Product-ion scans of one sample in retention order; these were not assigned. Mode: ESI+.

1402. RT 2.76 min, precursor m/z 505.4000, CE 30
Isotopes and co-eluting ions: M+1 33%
> 59.061, 100
> 61.003, 3
> 92.100, 6
> 92.106, 9
> 96.925, 4
> 180.841, 4
> 290.775, 4
> 324.270, 4

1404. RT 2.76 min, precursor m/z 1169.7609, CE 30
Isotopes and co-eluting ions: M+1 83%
> 154.937, 74
> 186.119, 69
> 349.128, 93
> 411.267, 74
> 471.845, 100
> 676.863, 96
> 842.849, 87
> 964.462, 80

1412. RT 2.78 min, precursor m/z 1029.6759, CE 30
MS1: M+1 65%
> 92.100, 100
> 92.106, 83
> 251.170, 44
> 507.658, 48
> 549.093, 42
> 605.653, 44
> 971.487, 47

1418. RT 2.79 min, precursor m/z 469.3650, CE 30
> 53.077, 22
> 58.009, 23
> 59.061, 92
> 72.928, 22
> 92.099, 50
> 92.105, 100
> 199.854, 33
> 219.255, 29
> 232.973, 33
> 450.210, 27

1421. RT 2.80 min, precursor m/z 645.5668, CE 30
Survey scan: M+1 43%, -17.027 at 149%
> 59.061, 100
> 92.101, 7
> 92.107, 6
> 105.112, 4
> 287.325, 4

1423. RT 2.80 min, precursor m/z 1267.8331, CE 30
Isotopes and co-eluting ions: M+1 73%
> 92.105, 100
> 109.953, 22
> 119.978, 22
> 159.883, 22
> 229.822, 27
> 324.039, 21
> 342.046, 22
> 502.596, 23
> 761.346, 25

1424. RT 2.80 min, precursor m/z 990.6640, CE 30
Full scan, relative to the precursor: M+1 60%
> 92.102, 82
> 129.032, 19
> 219.174, 70
> 467.726, 30
> 471.204, 100
> 478.254, 23
> 527.262, 36
> 583.326, 44

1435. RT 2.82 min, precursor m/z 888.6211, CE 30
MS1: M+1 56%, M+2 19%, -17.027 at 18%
> 67.055, 3
> 86.097, 5
> 92.103, 6
> 93.071, 2
> 95.086, 4
> 105.071, 2
> 121.101, 3
> 184.073, 100
> 703.556, 5

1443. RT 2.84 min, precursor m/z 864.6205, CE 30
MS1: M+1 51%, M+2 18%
> 86.097, 5
> 95.086, 2
> 125.000, 2
> 184.073, 100
> 393.334, 2
> 679.567, 3

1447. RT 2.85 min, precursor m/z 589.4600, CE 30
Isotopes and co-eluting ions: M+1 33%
> 59.061, 100
> 92.104, 47
> 235.255, 12
> 334.880, 13

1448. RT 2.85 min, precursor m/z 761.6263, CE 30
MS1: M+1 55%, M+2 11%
> 86.097, 4
> 184.073, 100

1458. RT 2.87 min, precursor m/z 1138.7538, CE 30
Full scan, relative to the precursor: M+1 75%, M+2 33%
> 119.998, 40
> 163.112, 50
> 219.175, 72
> 251.963, 38
> 307.676, 35
> 337.276, 40
> 424.247, 37
> 521.095, 44
> 528.585, 41
> 563.225, 100
> 675.351, 41
> 688.845, 39
> 894.213, 45

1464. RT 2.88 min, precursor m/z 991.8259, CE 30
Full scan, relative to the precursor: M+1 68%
> 73.897, 43
> 82.060, 41
> 92.101, 100
> 92.107, 73
> 102.953, 39
> 142.147, 42
> 370.351, 44
> 389.787, 45
> 408.989, 45
> 464.444, 46
> 613.546, 49

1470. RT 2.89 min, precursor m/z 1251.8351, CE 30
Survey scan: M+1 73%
> 100.682, 78
> 105.345, 64
> 639.763, 92
> 1085.757, 100

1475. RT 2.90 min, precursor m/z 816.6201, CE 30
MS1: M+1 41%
> 86.097, 6
> 125.000, 2
> 184.073, 100
> 758.569, 2

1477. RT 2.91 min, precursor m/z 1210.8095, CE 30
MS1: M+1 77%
> 92.104, 7
> 188.083, 4
> 203.107, 16
> 217.159, 3
> 219.174, 7
> 221.117, 2
> 259.169, 100
> 259.210, 2
> 415.174, 4
> 527.295, 3

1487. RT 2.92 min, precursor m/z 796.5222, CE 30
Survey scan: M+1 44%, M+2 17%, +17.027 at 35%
> 86.097, 23
> 92.101, 9
> 162.956, 35
> 168.054, 5
> 179.095, 4
> 184.073, 100
> 301.202, 4
> 420.814, 4
> 603.203, 5

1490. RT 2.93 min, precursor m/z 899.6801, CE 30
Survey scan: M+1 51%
> 66.919, 5
> 85.909, 6
> 86.097, 8
> 92.101, 25
> 92.107, 10
> 112.919, 5
> 184.073, 100
> 362.697, 6
> 403.330, 7

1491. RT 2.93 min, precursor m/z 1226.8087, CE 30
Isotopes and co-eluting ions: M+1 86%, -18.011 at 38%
> 92.100, 90
> 92.106, 100
> 178.785, 36
> 237.111, 51
> 245.023, 34
> 257.097, 32
> 380.384, 32
> 721.537, 34
> 967.025, 36

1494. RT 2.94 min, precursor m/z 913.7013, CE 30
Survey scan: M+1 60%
> 92.105, 14
> 114.933, 12
> 184.073, 100
> 480.408, 11

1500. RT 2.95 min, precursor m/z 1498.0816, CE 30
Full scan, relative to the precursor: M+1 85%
> 125.000, 4
> 184.073, 100
> 317.659, 3
> 320.050, 4
> 335.381, 3
> 359.314, 3
> 369.912, 4
> 404.726, 3
> 479.017, 4
> 686.638, 4
> 689.561, 4
> 758.562, 4
> 941.596, 4
> 1004.767, 4
> 1035.855, 4

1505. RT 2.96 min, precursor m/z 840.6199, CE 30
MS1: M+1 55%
> 86.097, 6
> 92.103, 3
> 125.000, 2
> 184.073, 100
> 782.564, 2

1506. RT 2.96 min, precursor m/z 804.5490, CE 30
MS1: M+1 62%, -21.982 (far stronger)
> 86.097, 14
> 92.105, 9
> 104.001, 2
> 146.982, 15
> 184.073, 100
> 423.141, 3
> 494.488, 3
> 588.564, 3
> 621.484, 19
> 745.476, 4

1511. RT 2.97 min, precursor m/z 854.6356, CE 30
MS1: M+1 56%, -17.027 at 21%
> 86.097, 5
> 92.100, 2
> 92.106, 3
> 184.073, 100

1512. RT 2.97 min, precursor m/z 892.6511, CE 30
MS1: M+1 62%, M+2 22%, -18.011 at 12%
> 72.088, 2
> 82.066, 2
> 86.097, 5
> 92.099, 5
> 92.106, 11
> 184.073, 100
> 772.797, 4

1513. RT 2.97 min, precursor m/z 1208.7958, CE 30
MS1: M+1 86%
> 92.100, 49
> 128.140, 28
> 259.170, 100
> 874.630, 34
> 956.330, 30

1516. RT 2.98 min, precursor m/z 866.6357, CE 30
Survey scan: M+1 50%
> 86.097, 6
> 92.103, 2
> 184.073, 100

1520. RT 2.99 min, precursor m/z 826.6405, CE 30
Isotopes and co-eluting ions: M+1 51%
> 86.097, 5
> 125.000, 2
> 184.073, 100
> 768.589, 2

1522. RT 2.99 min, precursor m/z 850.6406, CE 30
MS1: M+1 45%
> 86.097, 7
> 92.102, 2
> 125.000, 3
> 184.073, 100

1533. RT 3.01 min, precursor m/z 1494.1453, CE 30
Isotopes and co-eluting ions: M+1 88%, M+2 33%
> 146.119, 7
> 149.035, 7
> 184.073, 100
> 370.844, 7
> 410.369, 8
> 419.345, 9
> 570.995, 8
> 1122.102, 11

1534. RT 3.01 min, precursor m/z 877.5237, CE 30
> 74.908, 5
> 86.097, 12
> 92.101, 12
> 92.107, 7
> 184.073, 100
> 203.100, 6
> 249.932, 6
> 301.014, 9
> 462.344, 6

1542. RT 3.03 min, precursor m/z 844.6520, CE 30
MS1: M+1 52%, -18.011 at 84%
> 86.097, 5
> 92.105, 2
> 184.073, 100
> 786.600, 2

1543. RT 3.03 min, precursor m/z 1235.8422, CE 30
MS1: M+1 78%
> 87.415, 31
> 89.552, 30
> 92.099, 74
> 92.105, 100
> 92.151, 36
> 766.796, 38

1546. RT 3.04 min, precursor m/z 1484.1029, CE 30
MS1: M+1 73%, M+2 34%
> 184.073, 100
> 215.886, 21
> 325.081, 24
> 755.827, 25
> 848.702, 26

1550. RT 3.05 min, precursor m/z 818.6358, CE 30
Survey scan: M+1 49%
> 86.097, 5
> 184.073, 100
> 677.553, 2

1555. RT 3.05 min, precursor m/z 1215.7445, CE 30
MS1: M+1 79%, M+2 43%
> 92.102, 8
> 118.909, 6
> 135.084, 9
> 414.076, 8
> 572.527, 8
> 1215.749, 100

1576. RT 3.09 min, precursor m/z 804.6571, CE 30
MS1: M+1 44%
> 86.097, 5
> 92.103, 4
> 184.073, 100

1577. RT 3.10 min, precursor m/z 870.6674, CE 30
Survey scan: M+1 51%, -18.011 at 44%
> 86.097, 6
> 92.101, 5
> 92.107, 3
> 184.073, 100
> 812.612, 2

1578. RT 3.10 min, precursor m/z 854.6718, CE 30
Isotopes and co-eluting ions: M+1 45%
> 86.097, 5
> 125.000, 2
> 184.073, 100
> 796.622, 2

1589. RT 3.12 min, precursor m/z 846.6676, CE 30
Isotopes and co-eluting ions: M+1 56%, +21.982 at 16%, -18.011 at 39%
> 86.097, 4
> 184.073, 100
> 788.609, 2

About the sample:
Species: Homo sapiens
Instrument: Thermo Q Exactive Orbitrap
Sample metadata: extract: MeOH:MeCN:H2O (5:3:2); method: lipidomics, positive mode; material: cultured CD34+-derived reticulocytes
Title: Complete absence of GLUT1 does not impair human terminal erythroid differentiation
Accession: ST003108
